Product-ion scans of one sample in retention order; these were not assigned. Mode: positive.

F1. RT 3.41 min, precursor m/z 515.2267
107.0837 12
119.0845 8
125.0226 14
135.0771 8
173.0598 8
191.0721 16
200.1058 8
207.1052 9
225.1400 8
515.2298 100

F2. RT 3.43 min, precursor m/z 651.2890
145.0616 32
197.0986 37
207.1139 33
261.0300 46
282.1492 37
295.1293 40
333.1591 43
337.1446 45
495.1491 40
555.1771 100

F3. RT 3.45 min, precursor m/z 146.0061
77.9877 39
85.9976 51
86.9877 73
88.9704 80
89.9458 33
96.0012 100
104.0171 84
107.9424 26
134.9172 59
136.9153 27

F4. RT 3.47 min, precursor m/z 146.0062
69.9856 15
77.9880 15
88.9123 16
90.9443 14
95.0096 100
96.0007 15
104.0125 56
134.9189 26
135.9219 14
136.9135 28

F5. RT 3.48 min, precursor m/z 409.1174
79.0211 24
98.9745 70
116.9860 87
134.9980 53
153.0059 25
176.9895 89
195.0010 100
196.9995 26
213.0123 57
365.1763 23

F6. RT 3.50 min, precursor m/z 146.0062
77.9863 44
86.9945 44
88.9122 26
95.0113 100
96.0005 56
101.9355 29
102.9554 27
104.0137 88
109.9882 19
118.9099 18

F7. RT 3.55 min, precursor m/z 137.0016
76.9979 9
77.9874 22
86.0041 47
86.9945 53
88.0010 9
95.0092 79
95.9991 100
104.0135 40
107.0003 15
116.0042 21

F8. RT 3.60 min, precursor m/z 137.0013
76.9989 14
77.9880 64
80.0125 10
86.0040 32
86.9875 24
95.0094 65
95.9972 100
97.0011 11
104.0133 50
116.0072 14

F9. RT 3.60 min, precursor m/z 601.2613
121.0263 30
222.1077 29
261.1235 31
317.1198 28
423.1495 28
435.8163 29
441.1564 100
442.1389 28
523.1779 35
525.2193 54

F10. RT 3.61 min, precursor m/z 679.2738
79.0210 100
250.1030 32
279.0940 32
337.1223 32
441.1539 73
520.2239 61
520.7313 31
525.2067 68
543.2318 46
599.2303 40

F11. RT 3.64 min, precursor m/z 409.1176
98.9751 100
116.9837 51
134.9952 77
145.0647 48
152.9891 43
153.0062 32
176.9892 45
194.9992 95
213.0132 52
279.0969 58

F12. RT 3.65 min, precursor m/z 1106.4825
95.0487 27
161.0603 28
175.0754 18
409.1667 32
441.2310 24
485.2155 34
527.2302 43
545.2393 100
546.2451 31
563.2242 31

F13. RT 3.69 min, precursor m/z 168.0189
92.9949 29
100.0005 82
101.9982 69
108.0163 100
109.0093 37
110.0063 29
111.0014 29
120.9810 25
138.0189 50
138.9900 23

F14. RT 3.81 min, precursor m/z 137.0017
76.9997 10
77.9871 24
86.0048 14
86.9920 59
87.9293 11
95.0081 100
95.9991 66
97.0065 11
104.0132 45
107.0028 6

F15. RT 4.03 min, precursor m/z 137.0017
76.9888 6
77.9853 22
78.9810 7
86.0041 36
86.9936 100
95.0093 55
95.9971 49
104.0146 44
105.0036 6
125.0105 6

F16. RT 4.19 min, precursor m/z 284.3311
83.9730 3
134.9779 6
170.9944 4
180.0664 3
196.1817 5
216.0317 4
223.8922 9
248.9624 4
265.9492 11
284.3322 100

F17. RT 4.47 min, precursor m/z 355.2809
73.0477 6
80.0194 5
80.9957 4
93.0656 4
149.0159 5
156.1932 4
201.0399 4
243.0882 4
253.0638 4
355.2853 100

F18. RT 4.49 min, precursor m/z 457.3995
110.0602 6
128.0710 10
163.1091 5
228.2001 5
240.1949 9
240.2328 100
241.2328 8
345.2499 5
345.2763 6
457.4049 38

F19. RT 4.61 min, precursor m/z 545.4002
119.0849 1
121.0997 1
159.1153 1
163.1407 2
175.0832 1
187.1454 2
302.0139 1
528.4813 3
543.1129 1
545.4052 100

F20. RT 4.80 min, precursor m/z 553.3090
79.0211 8
223.0705 8
251.0464 100
252.0498 14
307.1084 56
363.1739 92
364.1781 20
419.2354 66
420.2393 7
475.2982 30

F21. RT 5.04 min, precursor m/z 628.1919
73.0456 21
91.0565 24
223.0644 49
225.0433 100
285.0111 53
299.0627 80
355.0710 94
356.0709 32
371.1019 58
372.1013 21

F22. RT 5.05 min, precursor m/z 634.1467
91.0553 1
134.0169 1
167.0310 1
227.0443 1
290.0046 1
300.0615 2
434.2587 1
480.8770 1
492.7036 1
634.1555 100

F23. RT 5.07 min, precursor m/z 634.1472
169.0511 3
184.8992 3
227.0389 3
300.0679 3
301.0595 4
358.0710 4
397.7573 3
599.9124 3
624.4085 3
634.1530 100

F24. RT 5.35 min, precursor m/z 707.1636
227.0443 1
301.0633 2
302.0706 1
357.0743 2
358.0663 2
371.1600 2
373.0995 1
374.0979 2
381.2864 1
707.1727 100

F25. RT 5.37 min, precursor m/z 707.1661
225.0420 2
227.0423 2
236.1556 3
285.0117 2
301.0502 1
369.7894 2
371.1450 2
689.4212 1
705.5651 2
707.1709 100

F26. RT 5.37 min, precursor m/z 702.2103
91.0574 31
223.0598 37
225.0413 75
285.0091 75
299.0620 100
355.0714 74
356.0664 28
359.0259 29
371.1020 30
429.0897 43

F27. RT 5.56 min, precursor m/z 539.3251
282.2805 9
283.2838 15
371.1663 10
441.2190 8
442.2176 7
497.2831 100
498.2914 17
499.2791 29
500.2772 11
539.3304 69

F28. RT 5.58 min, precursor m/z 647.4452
130.1575 1
145.9938 1
382.6959 1
423.2002 3
464.1607 1
535.3282 10
536.3253 3
616.2178 1
618.9847 1
647.4505 100

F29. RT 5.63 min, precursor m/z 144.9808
98.9511 32
108.9454 8
117.0639 6
121.9666 100
123.9690 4
131.9616 18

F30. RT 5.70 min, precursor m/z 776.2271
91.0552 28
223.0630 25
225.0452 57
285.0085 37
299.0623 100
355.0730 72
356.0722 24
359.0361 27
371.1046 49
429.0819 25

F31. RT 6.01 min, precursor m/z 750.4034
147.1161 4
331.1441 3
387.2059 4
693.3558 15
694.3522 7
695.3387 4
709.3848 100
710.3893 38
711.3857 32
712.3851 6

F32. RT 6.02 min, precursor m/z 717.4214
151.1125 9
193.1579 7
228.1503 2
441.2182 10
442.2278 3
496.2624 2
497.2811 100
498.2842 20
717.4282 55

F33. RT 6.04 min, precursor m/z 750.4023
331.1451 4
333.0692 4
387.2137 3
693.3552 14
694.3547 6
695.3513 5
709.3851 100
710.3903 38
711.3847 29
712.3864 4

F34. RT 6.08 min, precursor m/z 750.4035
147.1179 4
333.0671 3
387.2109 3
693.3499 13
694.3493 6
695.3519 7
709.3837 100
710.3856 32
711.3831 30
712.3810 4

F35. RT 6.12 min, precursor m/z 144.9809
80.9378 4
98.9530 4
99.0391 3
99.0882 3
110.9273 4
116.9078 7
121.9668 100
131.9590 11

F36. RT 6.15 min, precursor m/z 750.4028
333.0666 3
637.2974 3
693.3503 18
694.3536 5
695.3644 4
709.2945 4
709.3832 100
710.3895 38
711.3829 48
712.3763 5

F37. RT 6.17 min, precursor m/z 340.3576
70.0625 10
71.0831 3
95.0853 4
101.0023 4
170.9218 3
213.0977 3
222.9959 3
236.2457 3
322.3039 4
340.3600 100

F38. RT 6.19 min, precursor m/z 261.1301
74.9359 6
77.0317 5
121.9696 6
122.0597 6
124.9404 5
161.0978 7
170.9958 20
228.0614 6
238.8786 8
261.1331 100

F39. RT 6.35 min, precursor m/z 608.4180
107.9640 2
115.9600 3
207.0097 2
215.9957 3
279.2726 3
284.9749 3
310.3075 3
372.1264 3
518.8977 3
608.4246 100

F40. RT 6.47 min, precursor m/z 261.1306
115.0572 6
118.0724 5
123.0433 5
124.9383 6
133.0667 6
152.9832 9
170.9949 28
194.0120 12
256.8932 6
261.1314 100

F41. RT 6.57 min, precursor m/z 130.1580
116.9702 18
130.1598 100

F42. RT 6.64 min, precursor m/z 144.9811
80.9377 3
84.9458 6
94.9387 5
98.9482 13
103.9551 8
121.9663 100
122.9706 4
123.9681 9
131.9636 12

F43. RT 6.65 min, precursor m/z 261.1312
79.0164 4
91.0563 4
105.0160 5
147.1179 4
152.9837 5
170.9965 11
171.9113 4
228.1416 4
243.8897 4
261.1310 100

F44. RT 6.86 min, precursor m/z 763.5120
101.0704 100
102.0730 3
102.1277 65
103.1366 5
158.9722 3
664.3366 6
685.4389 34
686.4435 19
687.4543 3
763.5214 4

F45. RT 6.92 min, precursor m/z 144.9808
98.9522 12
100.9502 4
108.9489 3
121.9658 100
131.9619 16
139.9721 3

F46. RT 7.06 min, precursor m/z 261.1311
91.0555 10
117.9448 6
124.9609 5
126.9720 6
146.0739 6
173.0594 5
210.9826 6
217.1573 6
228.8936 5
261.1324 100

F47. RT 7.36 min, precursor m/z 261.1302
105.0693 11
133.0696 19
151.1166 8
172.9569 7
175.9969 7
189.0850 7
192.0980 10
194.0096 20
237.9998 8
261.1312 100

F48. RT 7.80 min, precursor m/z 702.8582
90.9765 35
158.9641 56
226.9518 100
294.9392 6
362.9265 33
430.9143 26
498.9032 4

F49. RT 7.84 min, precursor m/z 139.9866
72.9363 10
80.9306 13
84.9435 7
99.9333 7
103.9595 9
116.9734 100
119.9463 7
126.9059 6
126.9665 18
127.9579 11

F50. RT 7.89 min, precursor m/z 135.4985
72.9385 28
86.9925 73
87.9065 52
90.9471 68
95.0087 81
95.9988 51
104.0145 52
105.9188 26
108.9569 100
116.0062 34

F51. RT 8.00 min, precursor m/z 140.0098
78.9970 61
90.9818 13
97.0072 97
99.0049 100
101.9953 17
119.0160 11
124.9662 64
124.9997 11
125.9577 12
127.9723 13

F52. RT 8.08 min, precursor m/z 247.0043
125.0014 20
143.0125 58
143.9827 31
153.8953 16
159.0073 100
168.9169 33
168.9912 28
171.9051 47
186.9289 46
187.0029 45

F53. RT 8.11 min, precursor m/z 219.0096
97.0083 6
125.9732 16
134.9576 6
140.9946 13
143.9304 9
143.9840 42
158.9543 23
159.0076 100
178.9498 6
219.0098 18

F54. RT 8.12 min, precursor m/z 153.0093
72.9361 22
78.9960 53
90.9462 47
97.0064 100
104.9940 22
109.0115 18
123.0084 26
140.9808 34
141.0157 25
141.9873 27

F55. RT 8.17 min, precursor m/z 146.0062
70.9574 43
72.9368 62
86.0024 47
88.9685 42
90.9472 86
95.0086 100
95.9997 66
108.9610 41
116.9088 42
134.9208 56

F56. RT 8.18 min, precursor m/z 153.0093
78.9965 55
79.0214 23
87.9052 29
97.0074 100
104.9937 21
110.0208 21
123.0082 32
140.9789 23
141.0153 29
141.9881 40

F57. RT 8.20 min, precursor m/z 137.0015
76.9981 10
77.9873 28
86.0034 40
86.9936 53
95.0093 100
95.9987 85
104.0150 51
105.0022 9
108.0084 8
116.0042 17

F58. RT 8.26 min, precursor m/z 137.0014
77.9876 58
86.0042 41
86.9925 95
95.0091 89
95.9968 100
104.0135 35
106.0053 9
108.0016 12
116.0074 20
125.0111 12

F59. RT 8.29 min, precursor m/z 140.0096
78.9929 15
80.9947 8
97.0091 62
99.0029 100
116.9697 8
118.9950 10
119.0157 33
124.9630 29
125.9755 26
134.9609 7

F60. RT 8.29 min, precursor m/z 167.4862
90.9481 20
92.9925 27
100.0017 56
101.9980 67
108.0155 54
109.0034 40
123.9919 39
134.9202 31
134.9568 100
152.9670 63

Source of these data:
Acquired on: Maxis II HD Bruker q-TOF
Run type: standard
Dataset: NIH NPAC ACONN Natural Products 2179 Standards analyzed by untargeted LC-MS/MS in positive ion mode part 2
